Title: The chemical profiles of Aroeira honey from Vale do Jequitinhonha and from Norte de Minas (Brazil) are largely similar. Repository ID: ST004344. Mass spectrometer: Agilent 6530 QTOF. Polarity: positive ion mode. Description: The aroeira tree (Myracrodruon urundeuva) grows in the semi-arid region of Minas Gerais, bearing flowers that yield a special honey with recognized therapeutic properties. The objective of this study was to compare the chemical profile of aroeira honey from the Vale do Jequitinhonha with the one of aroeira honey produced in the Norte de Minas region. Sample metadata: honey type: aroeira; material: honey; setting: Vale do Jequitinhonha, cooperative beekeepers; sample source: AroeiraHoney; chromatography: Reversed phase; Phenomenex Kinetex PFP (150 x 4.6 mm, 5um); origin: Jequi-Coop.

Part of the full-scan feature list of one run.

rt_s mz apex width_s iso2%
583 109.068 1.6e3 11 -
583 142.063 1.4e3 5 -
583 205.018 1.2e3 5 -
584 211.130 1.9e3 5 -
584 244.940 1.9e3 92 -
584 207.032 1.2e3 4 -
584 167.067 1.5e3 8 -
584 132.081 1.4e3 12 -
584 120.953 1.1e3 41 -
585 149.058 2.8e3 17 -
585 209.114 2.8e3 6 -
585 271.090 1.9e3 4 -
585 123.044 1.6e3 5 -
585 211.086 1.1e3 5 -
585 363.198 1.1e3 5 -
585 513.157 5.2e3 5 -
585 345.150 3.5e3 5 -
585 381.143 2.7e3 12 -
585 245.077 1.1e3 11 -
586 305.137 3.4e3 4 -
586 285.122 1.5e3 5 -
586 211.090 1.3e3 10 -
586 253.105 3.1e3 4 -
586 265.143 2.1e3 4 -
586 134.892 1.7e3 11 -
586 533.220 1.6e3 4 -
586 217.106 1.2e3 7 -
587 349.138 1.8e3 12 -
587 171.056 1.7e3 3 -
587 407.181 1.5e3 7 -
587 141.958 1.3e3 39 -
587 265.097 1.1e3 12 -
588 432.279 2.8e3 3 -
588 415.254 2.7e3 3 -
588 409.183 2.4e3 5 28
588 335.103 1.5e3 4 -
588 360.167 1.2e3 3 -
588 349.183 1.1e3 22 -
588 130.028 1.1e3 5 -
588 352.159 1.1e3 5 -
588 331.128 5.1e3 17 -
588 438.237 4.4e3 4 -
588 167.069 2.1e3 2 -
588 247.025 1.6e3 4 -
589 293.102 3.1e3 4 -
589 127.037 1.8e3 23 -
589 215.122 1.8e3 7 -
589 382.136 1.5e3 3 -
589 309.160 1.5e3 3 -
589 285.118 1.5e3 5 -
589 145.047 1.1e3 7 -
589 213.102 2.7e3 5 -
589 229.098 2.7e3 4 -
589 309.157 1.6e3 5 -
589 265.023 1.4e3 8 -
589 149.062 1.2e3 5 -
590 179.067 1.6e3 5 -
590 123.116 1.2e3 19 -
590 549.217 1.1e3 2 -
590 289.159 1.4e3 3 -
590 360.105 1.2e3 8 -
590 360.161 1.1e3 4 -
590 216.124 1.1e3 15 -
591 221.115 1.4e3 5 -
591 269.091 1.3e3 6 -
591 493.194 3.3e3 4 -
591 303.135 2.9e3 6 -
591 336.106 2.2e3 6 -
591 127.072 1.3e3 63 -
591 136.111 1.3e3 23 -
592 128.070 4.2e3 4 -
592 261.124 1.5e3 19 -
592 374.150 1.3e3 3 -
592 283.156 1.3e3 6 -
592 237.106 1.2e3 8 -
592 227.118 2.9e3 5 -
592 451.215 2.1e3 3 -
592 379.098 1.8e3 4 -
592 357.151 1.7e3 7 -
592 240.095 1.4e3 3 -
592 273.175 1.2e3 3 -
592 388.129 1.1e3 10 -
593 285.160 2.5e3 4 -
593 241.131 1.4e3 5 -
593 271.086 1.3e3 3 -
593 329.167 1.3e3 4 -
593 439.185 1.2e3 4 -
593 118.918 3.3e3 109 -
593 216.979 1.2e3 13 -
593 152.980 1.1e3 5 -
594 241.943 2.0e3 18 -
594 307.112 1.9e3 5 -
594 267.063 1.8e3 14 -
594 149.058 2.2e3 7 -
594 329.171 1.7e3 19 -
594 279.159 1.5e3 15 -
594 172.038 1.5e3 5 -
594 204.137 1.1e3 3 -
595 271.089 1.5e3 3 -
595 363.110 1.1e3 17 -
595 191.106 4.1e3 5 -
595 121.099 2.6e3 6 -
595 119.085 1.8e3 7 -
595 308.114 1.6e3 7 -
595 297.095 1.5e3 7 -
595 145.101 1.3e3 6 -
595 153.054 1.3e3 6 -
595 247.064 1.3e3 6 -
595 251.090 1.2e3 9 -
595 239.081 1.2e3 6 -
595 372.223 1.2e3 4 -
596 307.114 2.6e3 5 -
596 145.099 2.1e3 5 -
596 163.112 1.7e3 6 -
596 125.059 1.4e3 9 -
596 165.091 1.3e3 6 -
596 289.122 1.1e3 16 -
596 129.069 1.1e3 4 -
596 167.106 2.6e3 5 -
596 227.127 2.5e3 3 -
596 376.166 1.5e3 4 -
596 107.048 1.2e3 14 -
597 375.118 1.4e3 4 -
597 109.074 1.3e3 5 -
597 465.194 1.2e3 4 -
597 239.085 1.1e3 13 -
597 304.175 3.0e3 4 -
597 120.081 1.7e3 6 -
597 125.095 1.3e3 12 -
597 116.068 1.2e3 7 -
597 352.210 1.2e3 5 -
598 360.105 4.8e3 5 -
598 267.113 4.8e3 4 -
598 142.122 2.0e3 7 -
598 293.129 1.8e3 7 -
598 151.030 1.1e3 6 -
598 161.060 1.8e3 13 -
598 269.129 1.4e3 4 -
598 518.161 1.2e3 6 -
599 315.136 3.6e3 4 -
599 186.146 1.7e3 14 -
599 283.168 1.3e3 4 -
599 131.066 1.3e3 11 -
599 230.078 1.2e3 18 -
599 165.053 1.1e3 13 -
599 305.158 1.1e3 35 -
600 109.101 3.8e3 6 -
600 160.074 2.7e3 5 -
600 384.154 2.3e3 6 -
600 176.072 1.2e3 8 -
600 391.156 1.1e3 6 -
600 220.133 2.8e3 4 -
600 348.110 2.3e3 4 -
600 309.123 2.3e3 3 -
600 194.116 1.7e3 9 -
600 265.027 1.4e3 7 -
600 245.077 1.2e3 8 -
600 289.084 1.1e3 8 -
600 167.034 1.1e3 14 -
601 330.133 4.7e3 4 -
601 266.136 2.2e3 4 -
601 158.095 1.9e3 5 -
601 226.142 1.8e3 6 -
601 137.964 1.3e3 23 -
601 289.158 1.7e3 7 -
602 348.104 2.5e3 15 -
602 100.956 1.9e3 20 -
602 399.150 1.4e3 4 -
602 393.107 1.3e3 4 -
602 216.122 1.2e3 4 -
602 123.098 2.7e3 36 -
602 393.299 1.4e3 10 -
602 262.106 1.3e3 6 -
603 149.057 1.9e3 5 -
603 303.143 1.5e3 3 -
603 197.070 1.3e3 9 -
603 201.124 1.2e3 11 -
603 147.043 1.1e3 6 -
604 179.068 4.9e3 5 -
604 151.073 1.8e3 4 -
604 211.093 1.8e3 4 -
604 261.126 1.5e3 6 -
604 388.128 1.2e3 9 -
604 137.962 1.2e3 3 -
604 273.091 1.1e3 8 -
604 307.049 1.1e3 7 -
604 253.097 1.1e3 7 -
604 155.032 3.1e3 4 -
604 363.198 2.7e3 6 -
604 119.049 1.3e3 3 -
604 377.174 1.1e3 11 -
604 373.036 1.1e3 5 -
605 271.108 3.5e3 4 -
605 255.110 3.4e3 4 -
605 151.112 2.4e3 3 -
605 241.943 2.1e3 15 -
605 135.078 1.6e3 8 -
605 167.069 1.6e3 8 -
605 387.162 1.4e3 3 -
605 247.027 1.4e3 4 -
605 261.053 1.3e3 4 -
605 352.161 1.1e3 5 -
605 367.129 4.2e3 6 -
605 132.043 3.0e3 14 -
605 133.063 2.1e3 6 -
605 231.076 2.1e3 6 -
605 357.150 1.8e3 7 -
605 109.028 1.5e3 8 -
605 139.110 1.1e3 10 -
606 383.097 3.9e3 4 -
606 127.038 3.5e3 7 -
606 206.080 3.4e3 4 -
606 362.195 2.8e3 4 -
606 136.075 2.4e3 6 -
606 184.007 1.6e3 2 -
606 549.212 1.4e3 16 -
606 150.124 1.2e3 15 -
606 418.244 1.1e3 11 -
606 110.070 1.1e3 39 -
606 148.074 3.1e3 5 -
606 423.086 2.2e3 4 -
606 413.065 1.8e3 2 -
606 176.068 1.7e3 6 -
607 300.122 4.9e3 5 -
607 254.117 3.3e3 4 -
607 110.974 3.0e3 24 -
607 150.091 2.3e3 5 -
607 547.198 1.8e3 8 -
607 533.216 1.2e3 11 -
607 207.097 1.2e3 9 -
607 485.191 1.1e3 11 -
607 388.133 1.4e3 12 -
607 237.101 1.4e3 5 -
607 360.163 1.3e3 9 -
607 262.110 1.2e3 7 -
607 241.117 1.2e3 9 -
607 188.037 1.1e3 3 -
608 314.127 3.8e3 4 -
608 476.306 2.5e3 4 -
608 145.048 1.2e3 13 -
608 232.027 1.1e3 5 -
608 333.183 2.6e3 5 -
608 103.053 1.9e3 7 -
608 335.104 1.8e3 10 -
608 315.146 1.4e3 4 -
609 267.112 2.6e3 6 -
609 343.135 2.3e3 7 -
609 459.278 2.0e3 4 -
609 324.108 1.5e3 5 -
609 261.123 1.4e3 5 -
609 257.130 1.5e3 3 -
609 251.123 1.4e3 5 -
609 216.122 1.3e3 5 -
609 111.088 1.1e3 10 -
610 200.106 3.8e3 4 -
610 227.110 3.1e3 8 -
610 180.102 3.0e3 4 -
610 205.017 1.5e3 6 -
610 144.078 1.3e3 9 -
610 201.117 1.3e3 12 -
610 303.145 1.2e3 2 -
610 211.027 3.5e3 4 -
610 162.090 2.7e3 8 -
610 109.064 2.6e3 5 -
610 348.107 2.2e3 7 -
610 209.112 1.5e3 3 -
611 171.090 2.3e3 4 -
611 227.106 2.3e3 16 -
611 134.059 2.1e3 6 -
611 211.121 1.6e3 3 -
611 159.008 1.5e3 5 -
611 167.059 1.2e3 6 -
611 353.301 1.1e3 21 -
611 195.052 1.8e3 5 -
611 233.075 1.1e3 5 -
612 381.143 3.1e3 70 -
612 137.059 1.9e3 13 -
612 261.126 1.4e3 14 -
612 114.091 1.1e3 19 -
612 213.073 2.1e3 6 -
612 249.145 2.0e3 4 -
612 495.240 1.7e3 5 -
612 353.150 1.4e3 10 -
612 125.095 1.3e3 14 -
612 105.032 1.3e3 7 -
612 521.284 1.2e3 5 -
613 209.152 2.1e3 5 -
613 315.151 1.7e3 5 -
613 303.143 1.3e3 8 -
613 121.097 1.1e3 4 -
613 134.891 1.4e3 14 -
613 321.096 1.3e3 8 -
613 373.150 1.2e3 4 -
613 259.149 1.1e3 13 -
614 241.097 2.1e3 3 -
614 382.153 1.2e3 5 -
614 109.028 1.1e3 4 -
615 420.154 5.2e3 4 -
615 251.116 1.9e3 4 -
615 181.079 1.2e3 5 -
615 375.116 1.3e3 7 -
616 297.096 2.3e3 7 -
616 333.180 2.3e3 7 -
616 289.126 1.3e3 8 -
616 375.120 1.3e3 7 -
616 141.957 1.2e3 46 -
616 225.105 1.6e3 6 -
616 323.140 1.6e3 6 -
617 253.098 1.5e3 5 -
617 307.109 1.3e3 15 -
617 211.085 1.1e3 4 -
617 153.053 1.1e3 7 -
617 120.905 1.1e3 19 -
617 189.126 3.6e3 4 -
617 119.084 3.5e3 5 -
617 309.102 2.7e3 5 -
617 107.084 2.6e3 3 -
617 335.102 2.2e3 18 -
617 306.112 2.0e3 4 -
617 109.064 1.7e3 8 -
617 151.074 1.4e3 6 -
617 351.136 1.3e3 9 -
617 307.113 1.1e3 7 -
617 137.131 1.1e3 5 -
617 223.060 1.1e3 5 -
618 439.186 3.5e3 5 -
618 165.127 2.7e3 5 -
618 160.073 2.6e3 4 -
618 161.131 2.4e3 4 -
618 147.116 2.3e3 5 -
618 135.115 2.2e3 5 -
618 416.247 1.6e3 4 -
618 131.083 1.3e3 5 -
618 399.220 1.1e3 3 -
618 349.099 2.8e3 19 -
618 356.175 2.5e3 6 -
618 185.107 1.9e3 4 -
618 123.115 1.8e3 6 -
618 367.062 1.5e3 5 -
618 265.024 1.3e3 21 -
619 121.100 2.7e3 8 -
619 133.100 1.5e3 6 -
619 475.207 2.0e3 5 -
619 112.954 2.0e3 19 -
619 225.110 1.5e3 8 -
619 258.112 1.4e3 5 -
619 107.047 1.2e3 13 -
620 356.109 3.3e3 6 -
620 288.122 2.7e3 4 -
620 297.239 2.2e3 26 -
620 270.111 1.8e3 5 -
620 186.148 1.4e3 35 -
620 209.107 1.3e3 6 -
620 391.284 1.3e3 5 -
620 288.083 1.2e3 3 -
620 162.112 1.2e3 6 -
620 271.113 1.2e3 5 -
620 329.169 1.9e3 24 -
620 303.147 1.4e3 6 -
621 367.128 4.8e3 4 -
621 329.172 2.1e3 7 -
621 317.117 1.7e3 3 -
621 109.026 1.2e3 15 -
621 170.996 1.1e3 11 -
621 137.095 2.0e3 7 -
621 367.065 1.8e3 31 -
621 127.037 1.6e3 16 -
621 361.140 1.6e3 5 -
621 269.129 1.5e3 4 -
621 273.182 1.1e3 12 -
621 314.139 1.1e3 2 -
622 383.124 1.1e3 4 -
622 241.105 2.4e3 3 -
622 111.090 1.3e3 7 -
622 304.188 1.1e3 5 -
623 315.133 4.8e3 3 -
623 349.095 2.4e3 4 -
623 343.172 1.4e3 5 -
623 239.081 1.2e3 5 -
623 170.994 1.2e3 3 -
623 533.219 1.1e3 9 -
624 144.078 1.3e3 4 -
624 123.080 4.5e3 5 -
624 549.211 1.1e3 6 -
625 207.098 2.9e3 5 -
625 165.126 2.1e3 4 -
625 333.175 1.5e3 5 -
625 137.130 1.1e3 4 -
625 284.220 4.2e3 6 -
625 121.099 3.1e3 8 -
625 257.136 2.0e3 4 -
625 133.927 1.6e3 63 -
625 133.100 1.2e3 7 -
626 349.101 2.4e3 4 -
626 425.159 1.6e3 14 -
626 167.105 1.3e3 7 -
626 227.121 2.4e3 5 -
626 185.071 1.8e3 6 -
626 520.335 1.6e3 5 -
626 439.150 1.6e3 3 -
